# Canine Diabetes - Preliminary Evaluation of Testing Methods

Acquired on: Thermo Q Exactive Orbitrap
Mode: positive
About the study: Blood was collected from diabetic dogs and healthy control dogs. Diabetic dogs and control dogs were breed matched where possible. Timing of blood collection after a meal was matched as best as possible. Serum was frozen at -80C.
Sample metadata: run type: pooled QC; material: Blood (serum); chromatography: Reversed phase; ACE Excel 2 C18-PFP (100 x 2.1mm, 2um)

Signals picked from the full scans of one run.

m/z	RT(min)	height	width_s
526.7715	0.67	4.2e5	2
552.7748	0.67	4.2e5	2
554.7721	0.67	4.1e5	2
236.8907	0.67	4.1e5	2
596.7562	0.67	3.9e5	1
612.7301	0.67	3.3e5	2
346.8615	0.67	3.1e5	2
664.7424	0.67	2.9e5	1
594.7577	0.67	2.8e5	1
472.8079	0.67	2.7e5	1
150.9320	0.68	1.9e6	2
332.8390	0.68	1.7e6	2
334.8360	0.68	1.5e6	2
390.7973	0.68	9.7e5	2
460.7814	0.68	7.3e5	2
458.7842	0.68	6.4e5	2
171.0527	0.68	5.9e5	1
544.7431	0.68	5.3e5	2
193.0346	0.68	5.1e5	1
336.8328	0.68	4.6e5	2
169.0943	0.68	4.5e5	5
420.7945	0.68	4.4e5	2
462.7787	0.68	4.1e5	2
542.7458	0.68	3.4e5	2
586.7264	0.68	3.3e5	1
530.7661	0.68	2.6e5	2
546.7405	0.68	2.6e5	2
416.8001	0.68	1.2e6	2
392.7942	0.68	1.2e6	2
324.8076	0.68	1.0e6	2
210.8875	0.68	9.5e5	2
268.8460	0.68	8.4e5	2
476.7561	0.68	8.0e5	2
338.7841	0.68	7.9e5	2
322.8106	0.68	7.3e5	2
474.7589	0.68	5.6e5	2
394.7915	0.68	5.6e5	2
450.7521	0.68	5.3e5	2
382.7646	0.68	5.1e5	2
518.7393	0.68	4.4e5	2
326.8046	0.68	4.4e5	2
278.8745	0.68	4.1e5	2
602.7014	0.68	3.8e5	2
448.7547	0.68	3.7e5	2
452.7491	0.68	3.2e5	2
536.7118	0.68	3.2e5	2
508.7091	0.68	2.9e5	2
524.6856	0.68	2.8e5	2
516.7418	0.68	2.6e5	2
520.7369	0.68	2.6e5	1
576.6960	0.68	2.5e5	2
292.8515	0.68	2.0e6	2
350.8099	0.68	1.8e6	2
348.8127	0.68	1.7e6	2
226.8616	0.68	1.3e6	2
408.7683	0.68	1.2e6	2
340.7812	0.68	1.1e6	2
406.7713	0.68	9.5e5	2
284.8198	0.68	8.5e5	2
410.7654	0.68	7.5e5	2
398.7396	0.68	6.3e5	2
352.8071	0.68	6.2e5	2
466.7270	0.68	5.9e5	2
342.7783	0.68	5.7e5	2
356.7549	0.68	5.2e5	2
233.8992	0.68	4.8e5	2
534.7144	0.68	4.6e5	2
294.8489	0.68	4.5e5	2
478.7531	0.68	4.4e5	2
354.7577	0.68	4.3e5	2
468.7245	0.68	4.1e5	2
400.7368	0.68	4.0e5	2
396.7427	0.68	3.9e5	2
426.7399	0.68	3.8e5	2
464.7296	0.68	3.5e5	2
384.7616	0.68	3.5e5	2
368.7811	0.68	3.3e5	2
380.7679	0.68	3.2e5	2
592.6722	0.68	3.2e5	2
532.7166	0.68	2.9e5	2
618.6755	0.68	2.6e5	1
484.6980	0.68	2.6e5	2
550.6885	0.68	2.5e5	1
164.9089	0.69	1.6e6	2
418.7972	0.69	1.2e6	2
298.7967	0.69	1.1e6	2
306.8282	0.69	1.0e6	2
296.7995	0.69	9.3e5	2
366.7839	0.69	8.6e5	2
364.7867	0.69	8.4e5	2
424.7423	0.69	6.7e5	2
376.8125	0.69	6.4e5	2
166.9061	0.69	6.3e5	2
422.7451	0.69	5.1e5	2
358.7523	0.69	3.1e5	2
560.7170	0.69	3.0e5	2
158.8744	0.69	2.9e5	2
500.7611	0.69	2.8e5	2
552.6857	0.69	2.5e5	1
116.8907	0.69	1.3e6	2
124.9225	0.69	1.2e6	3
374.8156	0.69	9.1e5	2
308.8253	0.69	8.6e5	2
231.9879	0.69	8.4e5	1
254.8133	0.69	7.7e5	1
284.0010	0.69	6.3e5	1
242.8358	0.69	6.0e5	2
432.7740	0.69	6.0e5	2
434.7713	0.69	6.0e5	2
316.8571	0.69	5.9e5	2
100.9168	0.69	5.7e5	2
256.8110	0.69	4.7e5	1
351.9884	0.69	4.4e5	1
180.8827	0.69	4.4e5	2
442.8028	0.69	4.1e5	2
492.7297	0.69	4.0e5	2
300.7940	0.69	4.0e5	2
482.7009	0.69	3.8e5	2
444.8004	0.69	3.4e5	2
502.7586	0.69	2.9e5	2
436.7685	0.69	2.9e5	2
318.8540	0.69	2.7e5	2
490.7326	0.69	2.6e5	2
205.0918	0.69	2.5e5	1
252.8651	0.69	2.5e5	2
120.0030	0.69	1.7e6	1
135.9769	0.69	7.3e5	1
268.0272	0.69	6.9e5	1
79.9897	0.69	6.6e5	4
336.0143	0.69	5.0e5	1
414.7133	0.69	3.9e5	2
214.0559	0.69	3.7e5	1
255.9771	0.69	3.7e5	1
98.0001	0.69	3.4e5	4
218.0420	0.69	2.8e5	1
440.7206	0.69	2.8e5	2
299.9753	0.69	2.6e5	1
149.9926	0.70	1.0e6	1
165.9874	0.70	7.1e5	2
227.1359	0.70	6.6e5	1
192.9980	0.70	5.7e5	2
159.1488	0.70	5.7e5	2
201.9331	0.70	5.6e5	2
183.1101	0.70	4.2e5	1
456.6978	0.70	3.3e5	2
416.7106	0.70	3.2e5	2
243.1100	0.70	2.9e5	1
237.9725	0.70	2.7e5	1
154.8801	0.70	1.9e6	2
156.8772	0.70	1.6e6	2
170.8539	0.70	1.4e6	2
172.8512	0.70	1.1e6	2
290.7651	0.70	7.5e5	1
142.9003	0.70	6.1e5	2
230.8095	0.70	5.1e5	2
228.8123	0.70	4.8e5	2
304.7415	0.70	3.2e5	1
174.8486	0.70	2.6e5	2
212.8385	0.70	1.9e6	2
214.8356	0.70	1.8e6	2
274.7910	0.70	1.7e6	1
258.8173	0.70	1.5e6	1
288.7678	0.70	1.4e6	1
171.0163	0.70	1.3e6	1
330.7522	0.70	1.2e6	1
76.0393	0.70	1.1e6	1
388.7105	0.70	1.0e6	1
128.0316	0.70	1.0e6	1
390.7078	0.70	9.8e5	1
286.7707	0.70	9.6e5	1
372.7370	0.70	9.0e5	1
332.7495	0.70	9.0e5	1
200.8587	0.70	8.5e5	1
157.0735	0.70	7.5e5	1
446.6693	0.70	7.2e5	1
312.7814	0.70	7.2e5	1
448.6660	0.70	7.2e5	1
328.7554	0.70	6.8e5	1
216.8330	0.70	6.7e5	2
316.7754	0.70	6.1e5	1
404.6848	0.70	6.0e5	1
386.7139	0.70	6.0e5	1
406.6820	0.70	5.4e5	1
346.7264	0.70	5.3e5	1
133.0969	0.70	5.1e5	1
348.7234	0.70	4.7e5	1
392.7048	0.70	4.2e5	1
276.7883	0.70	4.0e5	1
344.7295	0.70	3.5e5	1
343.8603	0.70	3.2e5	1
112.0868	0.70	3.2e5	1
112.0365	0.70	2.8e5	1
334.7465	0.70	2.8e5	1
257.9983	0.70	2.6e5	1
245.9146	0.70	2.5e5	1
185.9593	0.71	2.1e6	2
227.1132	0.71	2.1e6	1
187.1184	0.71	1.2e6	1
205.1174	0.71	1.1e6	2
116.0704	0.71	9.8e5	1
